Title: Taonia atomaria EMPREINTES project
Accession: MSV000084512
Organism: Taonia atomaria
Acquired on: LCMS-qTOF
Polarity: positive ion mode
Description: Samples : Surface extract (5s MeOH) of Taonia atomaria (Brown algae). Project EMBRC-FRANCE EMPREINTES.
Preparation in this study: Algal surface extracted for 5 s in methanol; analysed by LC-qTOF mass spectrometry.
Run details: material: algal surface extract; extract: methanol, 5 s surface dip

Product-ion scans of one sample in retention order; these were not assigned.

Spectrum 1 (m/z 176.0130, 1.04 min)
strong (>30%): 97.008 106.992 116.977 125.003
medium (5-30%): 78.996 88.981 130.009 146.031 148.020 152.999

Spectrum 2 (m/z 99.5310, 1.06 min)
strong (>30%): 60.042 97.007
medium (5-30%): 45.030 55.052 58.062 78.997
weak (<5%): 68.994

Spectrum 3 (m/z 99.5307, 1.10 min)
strong (>30%): 60.042 97.008
medium (5-30%): 56.962 71.048 78.996 95.021

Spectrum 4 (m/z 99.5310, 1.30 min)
strong (>30%): 60.042 97.007
medium (5-30%): 56.962 59.047 62.926 80.973
weak (<5%): 68.049 72.044

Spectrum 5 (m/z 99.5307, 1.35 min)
strong (>30%): 60.042 97.007
medium (5-30%): 56.962 58.026 62.927 69.031 95.018
weak (<5%): 72.045

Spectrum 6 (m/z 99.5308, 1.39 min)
strong (>30%): 60.042 97.007
medium (5-30%): 55.051 56.962 58.063 80.972
weak (<5%): 61.029 82.066

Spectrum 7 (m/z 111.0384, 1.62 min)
strong (>30%): 56.962
medium (5-30%): 88.022 96.009 97.028
weak (<5%): 90.948 92.986 105.015 108.959

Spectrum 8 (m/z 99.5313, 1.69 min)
strong (>30%): 97.007
medium (5-30%): 56.963 59.047 60.042 80.033
weak (<5%): 81.069

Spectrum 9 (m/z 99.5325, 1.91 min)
strong (>30%): 97.008
medium (5-30%): 56.963 60.042 80.972 88.023
weak (<5%): 59.047 83.084

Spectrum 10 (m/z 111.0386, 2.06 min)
strong (>30%): 56.962
medium (5-30%): 88.023 96.009 97.029
weak (<5%): 74.975 92.986 108.957

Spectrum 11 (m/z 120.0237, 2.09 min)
strong (>30%): 97.007 120.024
medium (5-30%): 56.962 78.996 88.023 102.013
weak (<5%): 60.042 60.984 115.018 118.086

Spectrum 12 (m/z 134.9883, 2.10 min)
strong (>30%): 56.962 80.033
medium (5-30%): 71.027 74.974 81.032 89.039 92.043 94.045 116.967 118.036

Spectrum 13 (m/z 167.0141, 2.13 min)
strong (>30%): 84.959 99.004 116.967 122.020 132.004 138.992 139.983 146.030 150.015
medium (5-30%): 97.008

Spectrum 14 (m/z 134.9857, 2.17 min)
strong (>30%): 56.962 80.033
medium (5-30%): 71.028 74.975 81.032 83.037 89.039 94.045 116.967 118.036

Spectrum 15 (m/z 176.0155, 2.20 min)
strong (>30%): 97.008 106.992 116.977 125.003
medium (5-30%): 63.000 78.996 130.008 148.019
weak (<5%): 72.985 152.998

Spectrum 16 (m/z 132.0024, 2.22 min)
strong (>30%): 56.962 87.003 88.022 96.009 97.028 113.964
medium (5-30%): 72.935 105.014 108.958 126.969

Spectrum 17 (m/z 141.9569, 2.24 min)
strong (>30%): 56.962 88.023 97.029
medium (5-30%): 70.011 79.017 120.024
weak (<5%): 61.005 100.032 102.013 111.039

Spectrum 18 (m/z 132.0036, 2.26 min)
strong (>30%): 56.962 87.004 88.023 96.009 97.029 113.963
medium (5-30%): 72.936 105.015 108.959 126.969

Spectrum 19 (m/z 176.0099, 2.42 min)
strong (>30%): 97.008 106.992 116.977 125.003
medium (5-30%): 63.000 78.996 130.008 148.019
weak (<5%): 72.985 152.998

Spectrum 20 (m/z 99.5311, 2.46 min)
strong (>30%): 60.042 97.007
medium (5-30%): 55.052 56.963 58.026 80.992
weak (<5%): 90.020

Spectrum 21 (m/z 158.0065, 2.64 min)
strong (>30%): 56.962 58.063 84.959 97.008 138.992
medium (5-30%): 102.971 106.992 120.981 125.003 130.982

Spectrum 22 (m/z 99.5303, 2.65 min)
strong (>30%): 97.008
medium (5-30%): 56.962 58.026 60.042 78.996 80.973
weak (<5%): 45.029 62.925 93.893

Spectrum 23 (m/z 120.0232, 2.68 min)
strong (>30%): 97.007
medium (5-30%): 56.962 78.996 88.023 97.028 102.013 120.024
weak (<5%): 60.984 115.018

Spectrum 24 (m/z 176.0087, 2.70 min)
strong (>30%): 97.008 106.992 116.977 125.003
medium (5-30%): 63.000 78.996 130.008 148.019
weak (<5%): 72.985 152.998

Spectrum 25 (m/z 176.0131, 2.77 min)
strong (>30%): 97.008 106.992 116.977 125.003
medium (5-30%): 63.000 78.996 130.009 148.019
weak (<5%): 72.985 88.981

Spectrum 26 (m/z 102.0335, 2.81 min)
strong (>30%): 58.063 60.043 100.076
medium (5-30%): 45.030 61.026 80.034 83.036 97.008 98.061

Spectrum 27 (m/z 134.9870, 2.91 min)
strong (>30%): 56.962 80.034
medium (5-30%): 71.028 81.033 83.037 89.039 94.045 116.967
weak (<5%): 74.974 90.038

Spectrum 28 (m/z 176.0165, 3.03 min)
strong (>30%): 97.008 106.992 116.977 125.003
medium (5-30%): 63.000 78.996 130.009 148.020
weak (<5%): 134.987 152.998

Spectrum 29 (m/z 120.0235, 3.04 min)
strong (>30%): 97.008 120.024
medium (5-30%): 56.962 88.023 97.028 102.013
weak (<5%): 60.984 78.996 118.086

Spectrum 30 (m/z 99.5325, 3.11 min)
strong (>30%): 56.962 60.042 97.008
medium (5-30%): 59.047 62.927 79.017 80.993

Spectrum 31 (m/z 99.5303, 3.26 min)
strong (>30%): 60.042 97.008
medium (5-30%): 56.963
weak (<5%): 55.016 61.037 64.926 69.034 80.972

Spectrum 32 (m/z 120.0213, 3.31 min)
strong (>30%): 97.008
medium (5-30%): 56.962 78.996 88.023 102.013 120.024
weak (<5%): 60.984 84.958 115.019 118.086

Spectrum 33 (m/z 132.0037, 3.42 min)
strong (>30%): 56.962 87.004 88.023 96.009 97.028 113.964
medium (5-30%): 77.998 105.015 108.958 126.970

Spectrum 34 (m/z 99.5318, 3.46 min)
strong (>30%): 60.042 97.007
medium (5-30%): 55.051 56.962 59.047

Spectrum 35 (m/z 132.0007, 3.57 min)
strong (>30%): 56.962 87.004 88.023 96.010 97.029 113.964
medium (5-30%): 72.936 105.015 108.959 126.970

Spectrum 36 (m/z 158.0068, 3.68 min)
strong (>30%): 56.962 84.959 97.008 138.992
medium (5-30%): 58.062 102.970 106.992 120.981 125.003 134.013

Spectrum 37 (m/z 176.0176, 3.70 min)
strong (>30%): 97.008 106.992 116.977 125.003
medium (5-30%): 63.000 78.996 130.009 148.019
weak (<5%): 72.985 152.999

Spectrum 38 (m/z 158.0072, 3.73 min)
strong (>30%): 56.962 84.959 97.007 138.992
medium (5-30%): 58.063 102.970 106.992 120.981 125.003 130.982

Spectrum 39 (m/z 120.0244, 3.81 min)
strong (>30%): 97.008
medium (5-30%): 56.962 78.996 88.023 97.029 102.013 120.024
weak (<5%): 60.984 84.959

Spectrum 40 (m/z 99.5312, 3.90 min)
strong (>30%): 60.042 97.007
medium (5-30%): 56.962 62.926 88.022
weak (<5%): 73.046 78.996

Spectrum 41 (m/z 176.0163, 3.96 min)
strong (>30%): 97.008 106.992 116.977 125.003
medium (5-30%): 63.000 78.996 148.019
weak (<5%): 72.985 130.008 152.998

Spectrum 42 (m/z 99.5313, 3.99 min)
strong (>30%): 97.008
medium (5-30%): 56.962 59.046 60.042 78.996 88.023

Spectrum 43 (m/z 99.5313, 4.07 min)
strong (>30%): 60.042 97.008
medium (5-30%): 55.052 56.962 58.026 59.046 83.085

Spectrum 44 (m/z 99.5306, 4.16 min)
strong (>30%): 59.047 97.007
medium (5-30%): 56.963 83.083
weak (<5%): 78.996

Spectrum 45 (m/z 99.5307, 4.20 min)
strong (>30%): 60.042 97.008
medium (5-30%): 56.962 80.993 88.023 95.019
weak (<5%): 62.927 71.064 86.021

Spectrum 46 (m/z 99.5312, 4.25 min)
strong (>30%): 60.042 97.007
medium (5-30%): 55.051 56.962 74.974 80.992

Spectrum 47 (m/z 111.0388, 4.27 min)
strong (>30%): 56.962
medium (5-30%): 87.004 88.023 96.009 97.028 108.957
weak (<5%): 70.037 89.038 90.947 105.014

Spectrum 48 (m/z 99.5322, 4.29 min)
strong (>30%): 56.962 60.042 97.007
medium (5-30%): 80.972
weak (<5%): 45.029 71.047 78.997

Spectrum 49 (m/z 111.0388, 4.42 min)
strong (>30%): 56.962
medium (5-30%): 88.023 96.009 97.028
weak (<5%): 55.051 68.992 92.986 105.014 108.958

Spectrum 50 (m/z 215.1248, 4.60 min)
strong (>30%): 84.959 106.992 116.977 125.003 138.992 158.004 176.015
medium (5-30%): 97.008 148.019 215.126

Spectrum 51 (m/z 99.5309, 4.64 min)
strong (>30%): 56.962 59.047 60.042 97.007
medium (5-30%): 55.052 62.927

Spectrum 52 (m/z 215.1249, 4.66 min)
strong (>30%): 84.959 97.007 106.992 116.977 125.003 138.992 158.003 176.014
medium (5-30%): 148.019 215.126

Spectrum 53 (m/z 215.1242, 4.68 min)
strong (>30%): 84.959 106.992 116.977 125.003 138.992 158.004 176.015
medium (5-30%): 97.008 148.019 215.126

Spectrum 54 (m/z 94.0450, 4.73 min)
strong (>30%): 56.962
medium (5-30%): 77.038 80.034 89.039

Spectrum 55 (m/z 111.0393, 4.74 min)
strong (>30%): 56.962
medium (5-30%): 87.003 88.022 96.009 97.028 105.015
weak (<5%): 108.957

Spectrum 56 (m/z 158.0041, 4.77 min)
strong (>30%): 56.962 97.008 125.003
medium (5-30%): 58.063 84.959 106.992 113.037 116.977 134.013 138.992

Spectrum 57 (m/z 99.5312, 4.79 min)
strong (>30%): 56.962 59.048 60.042 97.008
medium (5-30%): 55.051 80.973
weak (<5%): 70.066

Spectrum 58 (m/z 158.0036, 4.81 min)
strong (>30%): 56.962 97.008 125.003
medium (5-30%): 58.063 84.959 97.991 106.992 116.977 134.013 138.993

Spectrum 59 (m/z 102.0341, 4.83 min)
strong (>30%): 59.047 60.042 100.075
medium (5-30%): 55.052 56.962 61.045 74.095 80.034 88.022 97.009

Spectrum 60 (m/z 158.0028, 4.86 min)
strong (>30%): 56.962 97.007
medium (5-30%): 58.063 84.958 97.991 106.992 113.036 116.977 125.003 138.993

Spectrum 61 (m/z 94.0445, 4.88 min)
strong (>30%): 56.962
medium (5-30%): 53.036 67.052 80.033 81.032

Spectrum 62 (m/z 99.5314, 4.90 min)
strong (>30%): 56.963 59.047 60.042 97.007
medium (5-30%): 95.019

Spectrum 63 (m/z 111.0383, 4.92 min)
strong (>30%): 56.962
medium (5-30%): 74.974 88.022 90.948 95.011 96.009 97.028 108.958
weak (<5%): 67.053 105.017

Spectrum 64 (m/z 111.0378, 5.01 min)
strong (>30%): 56.962 87.003 96.009
medium (5-30%): 74.974 80.034 88.023 97.029 105.015
weak (<5%): 67.053 79.017

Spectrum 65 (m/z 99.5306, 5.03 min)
strong (>30%): 56.962 59.047 60.042 97.007
medium (5-30%): 55.052 83.085
weak (<5%): 72.079

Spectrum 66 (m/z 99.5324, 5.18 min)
strong (>30%): 56.962 59.047 60.042 97.008
medium (5-30%): 45.030 55.052 69.027 74.974 80.973
weak (<5%): 83.085

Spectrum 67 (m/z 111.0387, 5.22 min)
strong (>30%): 56.962
medium (5-30%): 69.067 74.975 96.009 97.028 105.015 108.958
weak (<5%): 71.059 79.053 95.012

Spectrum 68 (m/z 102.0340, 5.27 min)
strong (>30%): 59.047 60.042 100.076
medium (5-30%): 56.962 60.079 61.045 74.095 80.033 88.024 97.008

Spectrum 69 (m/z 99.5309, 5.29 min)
strong (>30%): 56.962 59.047 60.042 97.007
medium (5-30%): 74.975 80.973 92.986
weak (<5%): 46.025 69.030

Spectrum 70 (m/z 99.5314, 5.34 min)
strong (>30%): 56.962 59.047 60.042 97.007
medium (5-30%): 58.063 88.022
weak (<5%): 74.097 80.972

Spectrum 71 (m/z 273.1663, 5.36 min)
strong (>30%): 229.030 273.168
medium (5-30%): 105.033 193.008 211.019 216.942 226.967 234.953 252.963 271.152

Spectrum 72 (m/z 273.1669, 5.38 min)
strong (>30%): 273.168
medium (5-30%): 105.034 193.009 198.932 211.019 226.967 229.030 234.952 252.963 271.152

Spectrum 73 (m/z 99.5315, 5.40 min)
strong (>30%): 56.962 59.047 60.042
medium (5-30%): 97.008
weak (<5%): 61.027 77.007 83.083 88.022

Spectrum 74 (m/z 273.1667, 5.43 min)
strong (>30%): 273.168
medium (5-30%): 105.034 211.019 229.029 234.952 252.963 271.151
weak (<5%): 208.956 216.942 226.968

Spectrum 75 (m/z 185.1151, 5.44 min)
strong (>30%): 84.959 138.992
medium (5-30%): 97.969 102.971 120.981 125.986 154.077 157.003 162.008 174.987

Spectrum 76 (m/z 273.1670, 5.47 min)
strong (>30%): 273.167
medium (5-30%): 105.033 193.009 211.019 229.029 234.953 252.962 271.151
weak (<5%): 216.942 226.966

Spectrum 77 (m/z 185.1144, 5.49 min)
strong (>30%): 84.959 138.992
medium (5-30%): 102.970 120.981 125.987 131.975 143.998 154.076 157.003 162.008

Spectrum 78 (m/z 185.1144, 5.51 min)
strong (>30%): 84.959 138.992
medium (5-30%): 97.968 102.970 120.981 125.987 131.975 154.076 162.008 174.986

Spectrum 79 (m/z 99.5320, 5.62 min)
strong (>30%): 56.962 59.047 60.042
medium (5-30%): 58.026 97.007
weak (<5%): 70.064 83.084

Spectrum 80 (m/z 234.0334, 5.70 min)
strong (>30%): 106.992 125.004 158.004 167.978 168.976 176.015 184.971 194.967 212.965 229.030

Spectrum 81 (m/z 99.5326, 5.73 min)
strong (>30%): 56.962 59.047 60.042
medium (5-30%): 97.008
weak (<5%): 61.027 69.032

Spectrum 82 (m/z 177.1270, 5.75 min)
strong (>30%): 97.008 106.992 116.977 125.003
medium (5-30%): 63.000 78.996 130.009 148.019
weak (<5%): 56.962 59.047

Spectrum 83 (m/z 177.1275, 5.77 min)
strong (>30%): 78.996 97.008 106.992 116.977 125.003
medium (5-30%): 59.047 63.000 130.009 148.020
weak (<5%): 152.999

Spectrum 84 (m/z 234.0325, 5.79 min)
strong (>30%): 106.992 125.004 158.004 167.978 168.975 176.015 184.971 194.967 212.966 229.030

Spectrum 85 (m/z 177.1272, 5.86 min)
strong (>30%): 97.008 106.992 116.977 125.003
medium (5-30%): 59.047 63.000 78.996 130.009 148.020
weak (<5%): 72.985

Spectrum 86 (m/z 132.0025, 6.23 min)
strong (>30%): 87.004 96.009 113.964
medium (5-30%): 56.962 80.034 88.023 97.029 105.015 108.958 122.964

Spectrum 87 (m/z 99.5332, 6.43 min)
strong (>30%): 56.962 60.042
medium (5-30%): 59.047 97.008

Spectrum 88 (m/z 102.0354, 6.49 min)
strong (>30%): 59.047 60.042
medium (5-30%): 55.051 56.962 60.079 100.076
weak (<5%): 45.030 61.026 61.046 88.022

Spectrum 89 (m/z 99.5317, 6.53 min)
strong (>30%): 56.962 59.047 60.042
medium (5-30%): 55.052
weak (<5%): 45.030 61.038 74.974 82.063 95.019 97.007

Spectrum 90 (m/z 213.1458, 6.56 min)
strong (>30%): 84.959 132.004 138.992 150.015
medium (5-30%): 120.981 122.020 125.987 158.078 162.008 167.083

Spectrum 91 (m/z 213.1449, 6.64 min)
strong (>30%): 84.959 122.020 132.004 138.992 150.015
medium (5-30%): 120.981 125.987 158.078 162.009 167.084

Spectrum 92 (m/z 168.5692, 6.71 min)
strong (>30%): 97.008 130.009 148.019
medium (5-30%): 78.996 84.959 86.017 88.981 120.024 138.992 146.962

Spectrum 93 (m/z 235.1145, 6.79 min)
strong (>30%): 91.054 95.016 117.070
medium (5-30%): 77.004 81.069 113.027 168.975 184.970 194.966 212.966

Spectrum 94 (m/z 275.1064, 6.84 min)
strong (>30%): 229.029 234.953 252.963 273.168
medium (5-30%): 198.932 207.055 210.952 213.925 216.942 226.967

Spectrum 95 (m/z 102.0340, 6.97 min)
strong (>30%): 60.042
medium (5-30%): 57.068 59.047 97.007 100.076
weak (<5%): 55.052 56.962 61.045 74.095 83.084

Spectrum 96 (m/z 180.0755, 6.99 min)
strong (>30%): 56.962
medium (5-30%): 97.991 98.984 116.002 122.020 134.013 150.016
weak (<5%): 97.008 148.963 157.062

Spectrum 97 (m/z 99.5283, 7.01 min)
strong (>30%): 56.962 60.042
medium (5-30%): 59.047
weak (<5%): 61.038 74.975 97.008

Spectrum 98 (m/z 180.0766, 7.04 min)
strong (>30%): 56.962
medium (5-30%): 59.047 97.992 116.002 122.020 134.013 140.952 150.015
weak (<5%): 97.007 116.972

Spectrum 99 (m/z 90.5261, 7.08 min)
strong (>30%): 55.051
medium (5-30%): 45.030 72.079 73.064

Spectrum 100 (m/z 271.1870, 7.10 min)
strong (>30%): 271.189
medium (5-30%): 240.233
weak (<5%): 130.008 148.021 208.956 226.967 241.237 248.125 251.107 254.249

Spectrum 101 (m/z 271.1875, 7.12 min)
strong (>30%): 240.233 271.188
medium (5-30%): 226.966 241.235
weak (<5%): 57.068 130.008 208.957 248.124 251.108 254.249

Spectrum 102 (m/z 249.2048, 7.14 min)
strong (>30%): 59.047 184.971
medium (5-30%): 57.067 84.959 138.992 166.960 174.986 186.966 202.982 229.029

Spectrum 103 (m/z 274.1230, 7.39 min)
strong (>30%): 251.108
medium (5-30%): 57.068 215.087 216.943 229.030 233.098 234.952 248.125 252.111 252.965

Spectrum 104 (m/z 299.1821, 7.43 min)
strong (>30%): 157.062 178.058 240.233 251.108 299.184
medium (5-30%): 148.057 177.051 186.056 233.098 252.110

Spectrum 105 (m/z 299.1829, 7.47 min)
strong (>30%): 157.062 178.059 186.056 240.233 251.108 299.183
medium (5-30%): 148.056 169.054 177.051 215.086

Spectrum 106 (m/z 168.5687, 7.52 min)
strong (>30%): 97.008 130.008 148.019
medium (5-30%): 78.996 84.959 86.018 88.981 120.024 125.003 138.992

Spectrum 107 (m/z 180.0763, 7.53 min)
strong (>30%): 56.962 97.991 134.013
medium (5-30%): 59.047 116.003 116.972 140.951 148.962 150.015 157.062

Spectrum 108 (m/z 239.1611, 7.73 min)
strong (>30%): 157.062
medium (5-30%): 57.067 139.052 148.057 149.025 158.971 176.981 194.993 199.997 203.128

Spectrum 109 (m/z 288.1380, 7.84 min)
strong (>30%): 265.124
medium (5-30%): 69.068 81.069 95.085 139.113 157.062 229.102 247.113 262.140
weak (<5%): 277.094

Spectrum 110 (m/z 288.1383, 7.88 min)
strong (>30%): 265.123
medium (5-30%): 57.068 69.068 229.102 247.113 262.140 263.143 266.127
weak (<5%): 141.128 288.139

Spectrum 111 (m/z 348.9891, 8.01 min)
strong (>30%): 98.984
medium (5-30%): 111.118 116.995 166.996 176.991 310.237
weak (<5%): 69.068 95.084 174.994 306.940

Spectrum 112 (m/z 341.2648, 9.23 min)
strong (>30%): 301.141 341.266
medium (5-30%): 299.162 302.145
weak (<5%): 57.068 95.085 98.984 159.118 245.080 297.064

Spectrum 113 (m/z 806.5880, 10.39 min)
strong (>30%): 806.599
medium (5-30%): 804.582
weak (<5%): 100.113 184.075 406.328 502.353 504.368 520.363 522.376 701.514

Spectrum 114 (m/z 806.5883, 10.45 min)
strong (>30%): 806.598
weak (<5%): 144.102 184.074 406.328 502.352 504.366 520.361 522.379 701.516 804.578

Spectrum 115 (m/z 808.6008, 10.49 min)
strong (>30%): 806.599
weak (<5%): 184.075 504.366 522.379

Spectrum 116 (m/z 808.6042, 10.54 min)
strong (>30%): 808.613
medium (5-30%): 806.598
weak (<5%): 100.113 144.103 184.074 504.369 522.379

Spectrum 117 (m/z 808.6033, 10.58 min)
strong (>30%): 808.614
medium (5-30%): 806.599
weak (<5%): 164.009 184.075 504.369 522.380 666.455 703.530

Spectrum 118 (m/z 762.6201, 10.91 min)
strong (>30%): 760.613 762.626
medium (5-30%): 393.298
weak (<5%): 311.258 621.487 759.601
